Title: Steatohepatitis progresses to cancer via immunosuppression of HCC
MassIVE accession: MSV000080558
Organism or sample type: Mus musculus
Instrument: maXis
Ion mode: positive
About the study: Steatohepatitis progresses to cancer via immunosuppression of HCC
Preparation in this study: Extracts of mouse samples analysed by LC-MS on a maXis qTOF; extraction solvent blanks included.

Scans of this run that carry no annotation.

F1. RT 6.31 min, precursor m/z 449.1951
449.1953,1.00
122.0267,0.19
179.1423,0.19
447.2757,0.16
300.0830,0.12
285.1836,0.12
310.2433,0.12
111.0836,0.11
345.1694,0.11
243.1005,0.10
201.1519,0.10
330.1896,0.10
397.2033,0.10
411.2894,0.10

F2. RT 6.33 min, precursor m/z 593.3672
462.2681,1.00
417.3356,0.86
480.2738,0.85
498.2829,0.71
337.2539,0.70
399.3281,0.35
463.2718,0.34
126.0232,0.31
381.3210,0.30
420.3371,0.25
227.1478,0.24
575.3506,0.23
141.0195,0.22
499.2836,0.22

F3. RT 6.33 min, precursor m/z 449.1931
449.1974,1.00
179.1439,0.16
415.2794,0.15
429.2758,0.14
165.0977,0.14
321.0333,0.11
126.9426,0.10
275.1127,0.10
311.1069,0.10
414.1806,0.09
197.1562,0.09
309.2366,0.09
447.3163,0.09
159.0766,0.09

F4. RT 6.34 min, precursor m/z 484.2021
461.1893,1.00
379.1105,0.17
333.1684,0.16
462.1913,0.16
464.2689,0.15
397.2319,0.14
482.2548,0.14
443.1693,0.13
482.3474,0.12
481.2796,0.12
189.1700,0.11
257.1067,0.11
208.0607,0.11
180.0323,0.11

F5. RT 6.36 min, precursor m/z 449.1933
449.1926,1.00
446.2896,0.14
169.1058,0.14
250.1982,0.13
385.2388,0.13
428.2851,0.13
447.2607,0.13
285.2257,0.12
179.1819,0.12
305.2597,0.12
402.2244,0.12
149.1022,0.11
309.2394,0.11
415.0457,0.11

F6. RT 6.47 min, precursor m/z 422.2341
422.2357,1.00
209.1390,0.12
384.0630,0.11
123.1163,0.11
300.2350,0.10
257.2333,0.10
318.2458,0.10
285.2402,0.09
186.0587,0.09
177.0984,0.09
351.6824,0.09
378.0198,0.09
394.2113,0.09
148.1144,0.08

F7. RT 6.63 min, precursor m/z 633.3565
633.3552,1.00
536.2344,0.13
144.1030,0.10
130.0888,0.10
243.1505,0.10
318.3041,0.07
520.1937,0.07
319.3115,0.06
456.3040,0.06
164.0386,0.05
274.1092,0.05
330.1739,0.05
79.0537,0.05
109.0358,0.05

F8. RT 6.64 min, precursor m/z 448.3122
448.3082,1.00
415.3224,0.57
446.2989,0.47
367.2289,0.33
109.0995,0.31
215.1815,0.28
129.0741,0.27
147.1130,0.27
430.2950,0.27
309.2883,0.24
384.2590,0.24
428.2814,0.23
415.1426,0.22
157.1087,0.20

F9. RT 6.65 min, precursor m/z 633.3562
633.3566,1.00
536.2363,0.09
85.0305,0.06
330.1683,0.06
121.0989,0.05
123.1165,0.05
631.3463,0.05
107.0870,0.04
243.1497,0.04
144.1043,0.03
185.1322,0.03
131.0895,0.03
147.1165,0.03
290.0293,0.03

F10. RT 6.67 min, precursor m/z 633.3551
633.3572,1.00
536.2362,0.22
85.0284,0.08
330.1715,0.08
81.0679,0.08
318.3118,0.07
442.2999,0.07
358.2026,0.06
215.0368,0.06
91.0550,0.05
145.1007,0.05
554.2536,0.05
292.1479,0.04
126.0556,0.04

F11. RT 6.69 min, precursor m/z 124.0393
124.0399,1.00
84.9618,0.09

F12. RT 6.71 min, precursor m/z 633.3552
633.3601,1.00
536.2313,0.71
330.1727,0.25
274.1134,0.21
518.2122,0.20
126.0213,0.17
157.0994,0.14
262.0089,0.12
143.0792,0.12
98.0633,0.12
538.2756,0.12
555.2779,0.11
537.2423,0.11
520.2479,0.11

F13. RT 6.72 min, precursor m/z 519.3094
501.2976,1.00
264.2659,0.97
184.0752,0.73
471.2904,0.43
502.2971,0.37
252.2696,0.35
265.2698,0.30
517.2986,0.24
500.3073,0.22
123.1061,0.21
266.2755,0.18
507.4636,0.18
453.2842,0.17
126.0245,0.15

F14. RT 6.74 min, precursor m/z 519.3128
501.2976,1.00
264.2686,0.58
252.2711,0.32
282.2786,0.24
184.0732,0.23
160.0465,0.19
202.0168,0.19
471.2915,0.17
265.2711,0.16
502.3378,0.16
167.0506,0.13
502.2921,0.12
503.3022,0.12
295.1575,0.11

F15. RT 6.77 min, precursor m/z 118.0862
118.0856,1.00
99.0274,0.12

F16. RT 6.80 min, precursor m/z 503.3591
241.1288,1.00
501.3081,0.83
466.5190,0.70
264.2740,0.67
153.0675,0.65
317.3111,0.63
325.0161,0.59
341.2300,0.57
126.0253,0.56
213.1610,0.52
282.0197,0.52
310.0920,0.52
277.1121,0.49
81.0671,0.48

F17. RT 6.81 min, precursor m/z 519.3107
264.2687,1.00
501.2983,0.83
252.2757,0.39
519.3144,0.33
502.3040,0.22
282.2802,0.19
265.2741,0.18
471.2744,0.15
517.3466,0.13
184.0067,0.11
253.2773,0.10
202.1268,0.09
516.2252,0.09
503.2935,0.09

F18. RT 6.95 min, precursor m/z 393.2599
393.2556,1.00
85.0286,0.24
136.9957,0.13
147.1167,0.13
236.9491,0.13
261.2422,0.12
290.0612,0.12
166.0840,0.11
142.0167,0.11
184.2058,0.11
259.1725,0.10
239.0417,0.10
321.2642,0.09
159.0933,0.09

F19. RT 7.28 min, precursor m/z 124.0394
124.0401,1.00
80.0486,0.23

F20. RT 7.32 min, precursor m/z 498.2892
184.0737,1.00
496.3399,0.52
185.0763,0.11
124.9987,0.06
462.2726,0.06
480.2705,0.05
86.0985,0.03
313.2806,0.03
481.2815,0.03
479.3368,0.03
216.1823,0.02
160.0432,0.02
314.2773,0.02
283.2063,0.02

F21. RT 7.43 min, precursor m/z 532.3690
532.3661,1.00
201.0694,0.18
455.1745,0.07
504.0997,0.07
119.0920,0.06
123.1144,0.06
209.1586,0.06
316.2363,0.06
135.1164,0.05
530.3565,0.05
93.0705,0.05
139.0843,0.05
365.1354,0.05
254.1965,0.05

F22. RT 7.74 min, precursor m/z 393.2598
393.2615,1.00
161.1429,0.16
380.2699,0.14
294.1566,0.14
379.3196,0.14
320.9019,0.12
265.2741,0.12
302.2644,0.11
381.1616,0.11
177.1670,0.10
121.0991,0.10
130.1258,0.10
131.0866,0.10
368.6526,0.10

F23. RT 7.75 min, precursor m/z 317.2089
317.2066,1.00
177.1342,0.15
203.9317,0.13
251.0915,0.13
276.1653,0.13
118.9198,0.12
84.0834,0.12
256.0890,0.12
293.1384,0.12
297.6866,0.12
156.0878,0.11
253.0176,0.11
237.1558,0.11
277.7884,0.11

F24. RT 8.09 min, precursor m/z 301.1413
301.1403,1.00
235.0635,0.13
245.0860,0.10
95.0857,0.08
260.1627,0.08
215.0627,0.08
248.9841,0.08
109.0646,0.07
149.0190,0.07
218.9929,0.07
297.8872,0.07
84.0802,0.07
212.2336,0.07
208.9753,0.06

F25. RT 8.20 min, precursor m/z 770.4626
752.4505,1.00
770.4622,0.85
145.0600,0.42
753.4545,0.21
233.0635,0.19
503.3636,0.18
165.0939,0.16
445.3607,0.16
283.0735,0.16
764.2488,0.16
623.4182,0.15
355.1006,0.14
280.2380,0.14
593.2870,0.13

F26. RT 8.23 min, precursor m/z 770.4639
770.4605,1.00
752.4617,0.61
623.4033,0.53
753.4575,0.43
173.1316,0.24
145.0625,0.22
137.0596,0.20
677.4264,0.20
428.1454,0.19
462.2723,0.19
768.4956,0.18
162.0204,0.18
213.1318,0.18
111.1147,0.17

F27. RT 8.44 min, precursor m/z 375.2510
375.2488,1.00
303.2469,0.17
373.2577,0.16
109.1017,0.14
282.2450,0.13
327.1523,0.13
357.2890,0.13
301.1679,0.12
184.0747,0.12
223.0672,0.10
321.9965,0.10
331.2215,0.10
295.2628,0.10
284.1510,0.09

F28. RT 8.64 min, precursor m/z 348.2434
348.2432,1.00
230.1354,0.29
311.1877,0.15
329.2007,0.14
121.0397,0.12
293.1822,0.10
167.0239,0.09
237.2253,0.09
307.1504,0.07
149.0136,0.07
112.0276,0.07
223.0531,0.07
183.0747,0.06
176.0482,0.06

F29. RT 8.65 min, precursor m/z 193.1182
185.0347,1.00
149.0201,0.79
130.9990,0.77
81.0672,0.62
168.9460,0.62
121.1016,0.51
167.0264,0.46
183.0409,0.36

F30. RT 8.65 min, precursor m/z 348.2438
348.2424,1.00
112.0264,0.33
230.1362,0.30
311.1895,0.29
131.0000,0.19
223.0483,0.16
121.0958,0.14
310.7450,0.12
346.2561,0.12
245.1241,0.10
237.2201,0.10
329.1979,0.09
185.0753,0.09
191.1862,0.09

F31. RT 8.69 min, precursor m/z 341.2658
341.2681,1.00
283.2542,0.15
307.2667,0.15
320.2027,0.15
240.2674,0.14
298.2599,0.13
162.0498,0.12
293.1339,0.12
232.1511,0.11
269.9121,0.11
151.1444,0.11
179.1419,0.10
157.1033,0.10
297.1830,0.10

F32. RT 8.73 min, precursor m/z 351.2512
351.2491,1.00
331.6696,0.18
349.7455,0.12
311.1880,0.11
349.2505,0.10
261.2328,0.08
277.2250,0.08
85.1019,0.07
331.1468,0.07
264.2842,0.07
331.1757,0.07
309.0631,0.06
323.1761,0.06
322.6912,0.06

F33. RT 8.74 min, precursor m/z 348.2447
348.2427,1.00
311.1922,0.28
329.2071,0.25
223.0459,0.23
293.1698,0.19
112.0303,0.15
230.1379,0.14
211.0849,0.12
346.2290,0.11
137.1322,0.09
219.2080,0.09
193.0948,0.08
230.0730,0.08
152.1430,0.08

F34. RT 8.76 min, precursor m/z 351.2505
351.2505,1.00
349.2382,0.20
331.1788,0.09
348.7423,0.08
349.7404,0.08
322.6837,0.08
322.1862,0.07
149.0103,0.07
311.1858,0.06
320.2108,0.05
349.2707,0.05
252.1677,0.04
340.2586,0.04
173.0066,0.04

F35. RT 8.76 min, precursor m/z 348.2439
348.2430,1.00
311.1911,0.40
329.2010,0.33
237.2209,0.10
167.0249,0.08
121.0337,0.07
230.1359,0.07
112.0316,0.06
90.0105,0.06
312.1919,0.06
161.0963,0.06
311.2580,0.06
346.2811,0.06
168.8628,0.05

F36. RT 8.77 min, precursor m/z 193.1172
149.0140,1.00
135.0417,0.55
121.1007,0.27
167.0221,0.27
168.9488,0.26
130.9906,0.24
94.0718,0.23
176.1359,0.23
184.1185,0.23
130.9813,0.18
163.1513,0.18

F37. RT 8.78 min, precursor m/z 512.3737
348.2419,1.00
348.7488,0.29
329.2023,0.19
311.1906,0.12
149.0131,0.10
104.1053,0.08
86.1004,0.07
509.3819,0.07
223.0480,0.06
302.6857,0.06
480.2739,0.05
510.3185,0.05
442.7901,0.05
294.1873,0.05

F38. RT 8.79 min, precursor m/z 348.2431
348.2414,1.00
311.1900,0.26
329.1966,0.17
188.1564,0.15
131.0015,0.13
329.2768,0.10
230.1281,0.10
331.6986,0.09
185.1506,0.09
292.0371,0.09
95.0883,0.08
330.1952,0.08
150.0136,0.08
134.9765,0.08

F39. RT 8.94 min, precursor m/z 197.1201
131.0002,1.00
167.0233,0.86
149.0140,0.80
95.0849,0.19
185.0288,0.18
163.1497,0.14
168.0191,0.14
175.1447,0.11
100.9894,0.10
121.1001,0.10
79.0504,0.09
83.0527,0.09
95.0403,0.09
81.0684,0.09

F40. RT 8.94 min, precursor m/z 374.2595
374.2580,1.00
337.2084,0.45
149.0139,0.12
319.1903,0.11
131.0022,0.11
112.0290,0.09
167.0228,0.09
95.0845,0.09
243.1425,0.09
81.0695,0.07
355.2120,0.06
338.2095,0.06
263.2337,0.06
109.1020,0.06

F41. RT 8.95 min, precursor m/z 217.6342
206.1266,1.00
197.1218,0.86
149.0121,0.79
167.0232,0.55
131.0012,0.51
81.0690,0.14
121.1082,0.13
175.1467,0.13
139.1116,0.12
133.1029,0.11
95.0852,0.10
93.0664,0.09
215.1319,0.08
207.1248,0.07

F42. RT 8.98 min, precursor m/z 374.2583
374.2578,1.00
337.2060,0.27
149.0115,0.17
167.0229,0.13
131.0014,0.11
223.0497,0.10
263.2352,0.08
319.1970,0.06
206.1263,0.05
123.1163,0.05
355.2166,0.04
95.0843,0.04
245.2274,0.04
81.0684,0.04

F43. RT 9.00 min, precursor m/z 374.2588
374.2601,1.00
337.2057,0.25
167.0222,0.12
319.1967,0.09
206.1237,0.09
112.0289,0.08
131.0014,0.08
338.2126,0.07
263.2378,0.07
149.0120,0.06
109.1007,0.05
355.2216,0.05
95.0835,0.03
197.1195,0.03

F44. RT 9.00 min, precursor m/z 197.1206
149.0131,1.00
131.0009,0.67
167.0228,0.45
95.0849,0.24
81.0678,0.15
119.0866,0.10
197.1189,0.10
161.1450,0.09
97.9916,0.08
109.1006,0.08
112.9854,0.08
97.0990,0.07
147.1186,0.07
185.0337,0.06

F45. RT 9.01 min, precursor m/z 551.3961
374.2581,1.00
374.7577,0.34
337.2072,0.14
149.0130,0.07
197.1185,0.07
375.2663,0.06
551.4022,0.06
243.1443,0.06
131.0010,0.05
355.2261,0.03
206.1266,0.03
376.2624,0.02
112.0301,0.02
81.0693,0.02

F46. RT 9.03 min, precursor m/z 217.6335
206.1257,1.00
131.0017,0.89
149.0108,0.71
167.0236,0.49
197.1207,0.45
95.0847,0.20
81.0685,0.12
132.0030,0.08
93.0636,0.07
195.1775,0.07
109.1000,0.07
215.1308,0.06
119.0888,0.06
182.1245,0.06

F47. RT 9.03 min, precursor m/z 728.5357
374.2583,1.00
377.2658,0.54
551.3950,0.50
374.7591,0.41
551.8989,0.38
375.2648,0.15
243.1437,0.14
337.2072,0.12
552.3956,0.11
378.2674,0.10
197.1191,0.08
130.9992,0.05
149.0122,0.04
319.1906,0.04

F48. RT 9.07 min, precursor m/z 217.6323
149.0132,1.00
167.0215,0.64
197.1196,0.63
206.1266,0.59
130.9998,0.39
95.0836,0.18
123.1195,0.12
137.1340,0.11
175.1509,0.11
91.0536,0.09
119.0075,0.08
83.0832,0.08
105.0656,0.08
121.1029,0.08

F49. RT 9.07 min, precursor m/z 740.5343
386.2569,1.00
563.3951,0.72
563.8997,0.63
386.7568,0.58
383.2424,0.44
374.2618,0.35
387.2591,0.29
384.2440,0.25
374.7621,0.25
337.2051,0.19
382.2391,0.18
564.3970,0.18
209.1197,0.17
335.1648,0.14

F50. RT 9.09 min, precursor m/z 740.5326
386.2558,1.00
563.3964,0.77
563.9023,0.65
383.2444,0.58
386.7594,0.54
374.2575,0.42
335.1662,0.40
384.2411,0.32
263.2371,0.31
560.3835,0.30
337.2740,0.28
383.7475,0.26
209.1204,0.25
337.2029,0.24

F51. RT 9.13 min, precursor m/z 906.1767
374.2583,1.00
551.3967,0.50
374.7606,0.46
551.8961,0.36
337.2068,0.24
552.4032,0.17
197.1206,0.08
375.2629,0.07
355.2121,0.07
319.1922,0.05
206.1262,0.05
337.2735,0.05
131.0018,0.05
243.1412,0.04

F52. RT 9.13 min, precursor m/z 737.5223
335.1673,1.00
263.2379,0.89
382.2434,0.66
383.2455,0.64
409.2060,0.63
386.2617,0.59
560.3857,0.43
411.2083,0.35
559.3850,0.35
384.2427,0.34
383.7469,0.29
563.4005,0.28
560.8883,0.27
337.2048,0.26

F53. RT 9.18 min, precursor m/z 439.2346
337.2044,1.00
439.2359,0.45
393.2233,0.41
355.2191,0.29
313.2754,0.22
319.1964,0.19
338.2121,0.13
383.3573,0.11
128.0676,0.10
386.2522,0.10
175.1059,0.09
280.1420,0.09
155.0110,0.08
373.3035,0.08

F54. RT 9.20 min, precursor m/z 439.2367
337.2053,1.00
393.2361,0.41
355.2146,0.18
337.1695,0.15
439.2405,0.14
338.2090,0.11
437.3244,0.10
82.9440,0.10
155.0120,0.10
419.3072,0.08
313.2654,0.07
169.1055,0.06
374.2550,0.06
381.2062,0.06

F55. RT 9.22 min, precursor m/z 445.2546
377.2693,1.00
443.3308,0.91
378.2722,0.29
409.2046,0.21
442.3779,0.19
90.9787,0.13
137.0972,0.10
252.2212,0.10
331.2085,0.09
410.2174,0.09
443.2542,0.08
174.1242,0.08
434.2931,0.08
306.1624,0.08

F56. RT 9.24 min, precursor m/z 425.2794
374.2589,1.00
248.1368,0.31
374.7563,0.23
375.2579,0.22
425.2747,0.22
375.7540,0.18
126.0310,0.16
131.0043,0.14
423.2511,0.13
117.0229,0.11
263.2380,0.11
319.1955,0.10
326.2761,0.10
137.0971,0.10

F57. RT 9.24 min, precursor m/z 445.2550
443.3347,1.00
377.2651,0.66
399.2579,0.12
335.1684,0.12
233.1200,0.10
182.9508,0.10
409.2000,0.09
374.2644,0.09
380.1843,0.08
341.2048,0.08
182.8611,0.08
378.2666,0.07
359.2084,0.07
443.2549,0.07

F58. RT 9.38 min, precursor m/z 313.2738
313.2774,1.00
86.1067,0.08
311.2415,0.07
95.0835,0.06
97.1018,0.06
226.9718,0.05
271.1160,0.05
182.1895,0.05
81.0719,0.05
204.1747,0.05
200.1036,0.04
121.1012,0.04
130.9791,0.04
112.1146,0.04

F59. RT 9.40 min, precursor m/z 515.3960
350.2589,1.00
350.7575,0.40
231.1437,0.27
331.2121,0.16
351.2634,0.11
112.0285,0.11
290.1923,0.07
223.0492,0.07
462.2718,0.06
350.2117,0.06
295.1918,0.06
337.2537,0.06
370.7662,0.06
513.3549,0.05

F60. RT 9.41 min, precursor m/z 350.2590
350.2578,1.00
112.0272,0.54
231.1405,0.24
331.2141,0.24
223.0462,0.19
313.2088,0.17
348.2576,0.16
131.0032,0.15
149.0168,0.13
167.0244,0.12
295.1961,0.09
121.0310,0.09
327.7592,0.08
329.2702,0.05

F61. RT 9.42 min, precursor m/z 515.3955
350.2584,1.00
350.7589,0.32
231.1438,0.22
515.3965,0.16
112.0269,0.11
331.2167,0.10
223.0477,0.09
513.3523,0.08
85.1031,0.07
149.0112,0.06
350.2156,0.06
387.2455,0.06
352.2545,0.05
332.2206,0.05

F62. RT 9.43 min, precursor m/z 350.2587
350.2591,1.00
231.1433,0.27
112.0277,0.23
331.2130,0.20
348.2542,0.20
149.0088,0.16
131.0016,0.12
313.2031,0.11
223.0495,0.09
167.0217,0.08
302.8584,0.07
250.1591,0.06
91.0184,0.06
185.0871,0.05

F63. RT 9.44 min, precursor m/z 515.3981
350.2579,1.00
350.7585,0.38
231.1450,0.23
223.0499,0.15
513.3544,0.14
112.0278,0.14
331.2129,0.11
515.3943,0.10
351.2574,0.09
267.1985,0.07
462.2623,0.06
480.2725,0.06
354.2361,0.05
313.2770,0.05

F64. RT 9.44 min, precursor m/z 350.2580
350.2567,1.00
231.1452,0.20
112.0304,0.19
223.0503,0.11
348.2652,0.10
331.2146,0.09
149.0114,0.08
93.0247,0.05
219.1262,0.05
313.2017,0.05
241.0795,0.04
332.2188,0.04
81.0679,0.04
313.2749,0.04

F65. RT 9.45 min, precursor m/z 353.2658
353.2648,1.00
351.2596,0.11
214.0450,0.10
313.2382,0.09
264.2687,0.08
331.2148,0.08
342.2021,0.08
331.1611,0.08
167.0234,0.07
109.1018,0.06
349.9326,0.06
351.2871,0.06
111.0777,0.06
199.0057,0.06

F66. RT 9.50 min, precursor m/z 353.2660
353.2695,1.00
350.7611,0.12
351.2201,0.10
256.1763,0.10
95.0070,0.09
174.9881,0.08
267.2888,0.08
203.0248,0.08
331.2127,0.08
138.1375,0.08
184.0756,0.07
351.2606,0.07
279.1737,0.07
329.1643,0.07

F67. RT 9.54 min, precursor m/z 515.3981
350.2595,1.00
350.7583,0.29
331.2181,0.19
513.3492,0.15
515.3995,0.12
351.2615,0.09
231.1452,0.08
131.0000,0.08
480.2828,0.07
223.0522,0.06
349.2327,0.05
121.0320,0.04
387.2423,0.04
191.0253,0.04

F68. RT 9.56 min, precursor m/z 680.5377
353.2663,1.00
350.2591,0.53
515.3976,0.43
515.9009,0.32
350.7634,0.22
354.2677,0.14
331.2162,0.09
516.4001,0.09
231.1451,0.08
677.4819,0.07
313.2066,0.06
223.0488,0.05
130.9999,0.04
678.4742,0.04

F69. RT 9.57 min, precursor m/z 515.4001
350.2592,1.00
350.7650,0.30
513.3542,0.23
331.2140,0.22
313.2065,0.14
231.1478,0.09
387.2468,0.07
296.1958,0.07
351.2757,0.06
239.2478,0.06
332.2216,0.05
495.3651,0.05
112.0287,0.05
121.0321,0.05

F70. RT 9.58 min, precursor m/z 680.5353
353.2658,1.00
515.3969,0.42
350.2581,0.41
515.8988,0.24
354.2685,0.14
677.4844,0.09
350.7576,0.07
331.2183,0.07
351.7698,0.06
678.4904,0.06
149.0134,0.04
678.4213,0.04
505.4341,0.04
516.4030,0.04

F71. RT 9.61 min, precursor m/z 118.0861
118.0858,1.00
94.9429,0.05

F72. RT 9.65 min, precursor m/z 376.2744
376.2747,1.00
112.0285,0.26
244.1510,0.16
357.2291,0.12
339.2209,0.11
223.0467,0.09
131.0003,0.07
321.2085,0.06
340.2248,0.05
121.0344,0.04
339.2908,0.04
135.1145,0.03
79.0538,0.02
247.2433,0.02

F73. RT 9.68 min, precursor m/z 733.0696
379.2820,1.00
376.2745,0.85
554.4184,0.54
376.7758,0.42
554.9221,0.38
244.1520,0.21
380.2849,0.19
555.4233,0.16
339.2193,0.11
112.0281,0.10
377.2754,0.10
223.0486,0.07
357.2296,0.05
321.2097,0.05

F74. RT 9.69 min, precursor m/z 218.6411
149.0121,1.00
131.0005,0.82
207.1312,0.82
167.0195,0.39
216.1364,0.21
81.0699,0.20
112.9907,0.17
79.0938,0.12
111.1257,0.11
217.1081,0.11
133.0337,0.11
141.1309,0.11
208.1268,0.11
135.1140,0.10

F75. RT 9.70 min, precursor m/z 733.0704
376.2733,1.00
379.2820,0.94
554.4202,0.70
376.7749,0.54
554.9214,0.42
244.1523,0.26
339.2205,0.19
377.2752,0.18
380.2844,0.16
555.4235,0.16
112.0271,0.11
223.0499,0.08
357.2296,0.06
340.2253,0.05

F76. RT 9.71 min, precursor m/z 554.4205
376.2742,1.00
376.7774,0.33
244.1520,0.31
339.2220,0.17
554.4196,0.14
112.0294,0.13
223.0526,0.07
121.0353,0.06
357.2321,0.06
321.2112,0.05
131.0032,0.05
378.2743,0.04
133.0947,0.04
377.2775,0.03

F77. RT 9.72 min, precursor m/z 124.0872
124.0867,1.00
84.0549,0.04

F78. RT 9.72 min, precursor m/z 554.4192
376.2744,1.00
376.7768,0.42
244.1535,0.23
112.0294,0.18
339.2188,0.14
377.2767,0.09
554.4183,0.09
149.0116,0.05
357.2256,0.05
223.0554,0.04
385.7632,0.04
358.2313,0.03
414.2632,0.03
167.0249,0.03

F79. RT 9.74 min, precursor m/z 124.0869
124.0871,1.00
102.9667,0.06

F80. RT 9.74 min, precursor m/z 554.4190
376.2752,1.00
376.7756,0.33
554.4175,0.15
244.1500,0.08
339.2223,0.08
377.2830,0.06
112.0270,0.04
149.0124,0.03
357.2326,0.03
376.2010,0.03
207.1801,0.02
93.0684,0.02
376.0753,0.02
163.0738,0.02

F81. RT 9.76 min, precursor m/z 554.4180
376.2738,1.00
376.7766,0.53
554.4193,0.24
339.2216,0.24
244.1523,0.23
377.2795,0.22
340.2291,0.08
131.0010,0.07
112.0263,0.06
223.0516,0.05
149.0123,0.05
321.2085,0.04
149.1333,0.04
357.2333,0.03

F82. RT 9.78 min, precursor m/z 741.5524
385.2614,1.00
413.2195,0.60
380.2849,0.54
386.2608,0.53
385.7600,0.48
265.2552,0.48
563.4116,0.35
411.2197,0.33
384.2591,0.30
562.4083,0.30
355.1914,0.29
563.9141,0.28
379.2811,0.24
381.2914,0.24

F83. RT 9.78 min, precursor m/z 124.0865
124.0875,1.00
81.0694,0.13

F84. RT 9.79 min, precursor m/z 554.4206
376.2733,1.00
376.7752,0.37
554.4191,0.26
339.2220,0.21
244.1519,0.17
357.2288,0.11
377.2775,0.09
321.2111,0.07
340.2209,0.06
112.0289,0.04
131.0003,0.04
339.2896,0.04
223.0496,0.03
377.7790,0.02

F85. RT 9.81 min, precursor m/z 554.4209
376.2745,1.00
376.7763,0.54
339.2197,0.33
244.1512,0.22
554.4192,0.17
357.2306,0.12
377.2764,0.08
321.2103,0.07
112.0290,0.05
131.0033,0.05
395.2459,0.05
413.2617,0.05
253.1563,0.04
265.2500,0.04

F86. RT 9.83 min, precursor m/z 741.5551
385.2607,1.00
381.2897,0.61
563.4094,0.60
563.9055,0.58
379.2763,0.44
411.2207,0.43
413.2191,0.39
386.2588,0.38
562.4064,0.33
265.2498,0.33
385.7583,0.31
380.2840,0.31
355.1927,0.30
357.2994,0.28

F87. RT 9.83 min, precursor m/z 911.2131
376.2745,1.00
554.4172,0.58
554.9221,0.40
376.7753,0.40
555.4247,0.13
339.2217,0.13
377.2793,0.13
244.1537,0.08
357.2316,0.07
223.0491,0.04
340.2212,0.04
321.2066,0.04
555.9199,0.04
207.1308,0.03

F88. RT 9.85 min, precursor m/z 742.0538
385.2628,1.00
265.2539,0.76
563.4087,0.54
355.1939,0.39
413.2148,0.37
386.2566,0.33
563.9045,0.30
385.7617,0.30
411.2259,0.29
562.4076,0.28
564.9070,0.26
356.1967,0.23
384.2656,0.21
564.4034,0.20

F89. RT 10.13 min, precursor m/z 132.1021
86.0954,1.00
132.1041,0.55
121.9775,0.10
109.0144,0.08
111.0228,0.07

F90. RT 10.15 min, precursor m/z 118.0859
118.0877,1.00
99.5103,0.15
105.5206,0.13
115.5231,0.11

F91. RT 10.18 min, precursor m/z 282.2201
282.2195,1.00
175.1572,0.15
137.0553,0.12
82.9447,0.11
134.0962,0.10
113.0532,0.08
242.2432,0.08
189.0075,0.07
255.1232,0.07
262.9778,0.07
169.0907,0.07
217.1961,0.07
262.1199,0.07
265.0972,0.06
